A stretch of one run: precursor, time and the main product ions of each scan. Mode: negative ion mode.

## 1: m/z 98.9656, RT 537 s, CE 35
m/e: 61.9410 82.9529 96.9762
Int.: 39 100 50

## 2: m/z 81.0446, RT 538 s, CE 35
m/e: 64.0181 65.0133 75.8782 81.0446
Int.: 5 18 1 100

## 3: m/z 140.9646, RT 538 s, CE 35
m/e: 63.9612 74.9926
Int.: 6 100

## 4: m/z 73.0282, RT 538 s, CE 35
m/e: 64.5063 64.7809 70.4990 73.0283
Int.: 1 1 1 100

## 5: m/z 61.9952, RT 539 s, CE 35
m/e: 61.9872 61.9952
Int.: 100 27

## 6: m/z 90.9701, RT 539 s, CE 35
m/e: 50.0024 59.0126 59.9660 64.0182 74.9896 75.9611 90.9702
Int.: 5 2 3 1 23 2 100

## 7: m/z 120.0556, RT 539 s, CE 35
m/e: 53.9821 61.9872 76.9199 79.0289 120.0557
Int.: 2 35 3 3 100

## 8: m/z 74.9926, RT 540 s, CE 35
m/e: 59.9662 74.9926
Int.: 1 100

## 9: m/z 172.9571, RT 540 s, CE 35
m/e: 74.9926 90.9701 132.0558 132.9834 154.9466 172.9574
Int.: 21 5 3 38 100 31

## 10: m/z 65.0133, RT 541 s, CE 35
m/e: 64.0055 64.9691 65.0133
Int.: 3 2 100

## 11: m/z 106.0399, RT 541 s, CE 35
m/e: 59.9953 64.0181 65.0133 102.9220 106.0399
Int.: 6 9 15 1 100

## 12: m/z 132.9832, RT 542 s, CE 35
m/e: 65.0133 67.0288 74.9926 75.0158 91.0290 93.0002 94.1137 103.9189 106.0399 106.9424 107.1330 132.9833
Int.: 2 1 9 1 1 8 1 2 2 1 1 100

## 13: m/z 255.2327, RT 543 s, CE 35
m/e: 255.2330
Int.: 100

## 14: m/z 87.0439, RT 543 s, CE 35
m/e: 56.0949 56.7674 59.9750 66.4186 67.2273 72.6778 73.2851 83.8315 87.0440
Int.: 2 2 2 2 2 2 2 2 100

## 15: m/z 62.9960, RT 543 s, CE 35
m/e: 62.9962
Int.: 100

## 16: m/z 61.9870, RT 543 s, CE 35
m/e: 61.9872 61.9952
Int.: 100 26

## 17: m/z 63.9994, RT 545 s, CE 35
m/e: 61.9232 63.9995
Int.: 2 100

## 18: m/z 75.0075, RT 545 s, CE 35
m/e: 74.9926
Int.: 100

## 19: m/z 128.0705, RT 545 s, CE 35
m/e: 79.9561 128.0707
Int.: 1 100

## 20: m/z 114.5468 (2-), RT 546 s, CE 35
m/e: 51.0215 52.4386 53.1914 59.5665 67.1917 69.3847 70.0076 71.0127 71.0491 73.0395 73.2356 74.9926 77.3895 96.5653 100.0392 117.8649 119.0608 131.6881 132.9832 204.6727 219.1565
Int.: 15 15 13 13 14 14 14 71 53 38 13 100 14 15 24 16 14 15 73 19 72

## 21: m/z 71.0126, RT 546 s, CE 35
m/e: 50.0506 54.0056 56.2595 67.4895 68.9970 71.0127
Int.: 1 1 1 1 2 100

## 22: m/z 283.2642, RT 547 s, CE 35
m/e: 132.9834 220.1621 220.1748 283.2645
Int.: 1 1 1 100

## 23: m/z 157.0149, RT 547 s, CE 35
m/e: 65.0134 74.9926 78.9722 79.9800 89.0135 90.9702 92.0494 93.0527 113.0599 115.0291 130.0401 133.9842 157.0153
Int.: 4 25 6 6 2 52 14 52 3 4 12 9 100

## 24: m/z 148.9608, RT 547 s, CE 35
m/e: 68.9726 74.9926 90.9324 98.0255 148.9611
Int.: 2 55 3 3 100

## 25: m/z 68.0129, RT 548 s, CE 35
m/e: 50.0024 51.1444 54.0409 57.8104 58.3275 65.9973 68.0130
Int.: 34 2 2 2 2 5 100

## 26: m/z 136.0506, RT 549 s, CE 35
m/e: 61.9106 63.9612 65.9975 66.9236 93.0334 96.0316 109.0394 118.0399 136.0506
Int.: 33 38 61 33 84 37 71 56 100

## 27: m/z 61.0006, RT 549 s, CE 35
m/e: 60.9919
Int.: 100

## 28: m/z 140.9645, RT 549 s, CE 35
m/e: 63.9613 74.9926
Int.: 3 100

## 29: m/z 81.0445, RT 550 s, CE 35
m/e: 64.0180 65.0133 71.0506 74.0711 81.0446
Int.: 5 17 1 1 100

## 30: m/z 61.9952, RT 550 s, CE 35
m/e: 61.9872 61.9952
Int.: 100 25

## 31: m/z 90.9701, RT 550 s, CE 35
m/e: 50.0024 59.0127 59.9661 62.0408 64.0181 65.0133 74.9896 75.9610 85.9540 90.9702
Int.: 10 1 3 1 3 1 26 2 1 100

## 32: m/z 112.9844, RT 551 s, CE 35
m/e: 68.9946 112.9843
Int.: 100 4

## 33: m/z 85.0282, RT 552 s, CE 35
m/e: 55.0178 57.0333 70.0632 72.9561 85.0283
Int.: 8 12 7 7 100

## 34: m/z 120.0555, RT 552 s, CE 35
m/e: 61.9153 61.9872 65.0133 75.0777 79.0290 120.0557
Int.: 2 10 2 2 4 100

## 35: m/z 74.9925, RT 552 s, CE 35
m/e: 59.9661 74.9926
Int.: 1 100

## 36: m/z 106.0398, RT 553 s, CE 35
m/e: 59.9953 64.0181 65.0134 106.0400
Int.: 3 11 16 100

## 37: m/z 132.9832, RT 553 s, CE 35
m/e: 65.0133 67.0291 74.9926 91.0289 91.9901 92.0325 93.0002 106.0398 132.9834
Int.: 2 1 8 1 1 1 7 1 100

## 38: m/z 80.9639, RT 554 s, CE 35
m/e: 64.0182 65.0133 80.9640
Int.: 5 21 100

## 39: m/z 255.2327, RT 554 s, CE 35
m/e: 255.2328
Int.: 100

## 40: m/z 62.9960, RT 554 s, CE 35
m/e: 60.9919 62.9961
Int.: 1 100

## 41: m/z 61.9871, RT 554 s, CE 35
m/e: 61.9872 61.9952
Int.: 100 25

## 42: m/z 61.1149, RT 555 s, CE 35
m/e: 60.9919
Int.: 100

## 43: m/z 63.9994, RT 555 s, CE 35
m/e: 63.9612 63.9914 63.9995
Int.: 3 100 28

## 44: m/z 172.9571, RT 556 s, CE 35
m/e: 74.9926 90.9702 132.0561 132.9834 154.9466 172.9574
Int.: 21 5 4 40 100 31

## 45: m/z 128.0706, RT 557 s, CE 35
m/e: 50.9241 79.9562 87.8625 97.0056 114.9018 128.0706
Int.: 1 2 1 1 1 100

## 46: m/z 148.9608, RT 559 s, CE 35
m/e: 51.9753 66.9119 74.9926 121.0650 148.9610
Int.: 2 2 50 3 100

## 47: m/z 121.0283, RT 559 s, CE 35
m/e: 65.9354 65.9973 67.0334 71.0466 80.0541 93.0334 94.9918 110.8727 121.0284
Int.: 7 27 7 6 7 45 16 8 100

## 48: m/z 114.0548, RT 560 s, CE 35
m/e: 58.9163 62.0410 66.0337 72.0080 74.9925 86.0236 114.0550
Int.: 1 1 2 2 1 1 100

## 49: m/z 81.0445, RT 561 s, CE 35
m/e: 64.0181 65.0133 81.0446
Int.: 4 19 100

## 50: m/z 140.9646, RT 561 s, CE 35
m/e: 63.9613 74.9926
Int.: 6 100

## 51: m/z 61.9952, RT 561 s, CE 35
m/e: 61.9872 61.9952
Int.: 100 25

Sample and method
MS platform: Q Exactive
Study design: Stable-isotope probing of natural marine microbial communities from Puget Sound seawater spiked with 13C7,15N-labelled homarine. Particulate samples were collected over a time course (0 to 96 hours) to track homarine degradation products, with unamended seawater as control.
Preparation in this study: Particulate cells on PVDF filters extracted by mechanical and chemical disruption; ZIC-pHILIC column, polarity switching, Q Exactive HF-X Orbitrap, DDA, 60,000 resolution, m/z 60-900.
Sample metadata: run type: standard; method: HILIC negative mode DDA; material: standard mix of compounds in water; sample source: Standards
Dataset: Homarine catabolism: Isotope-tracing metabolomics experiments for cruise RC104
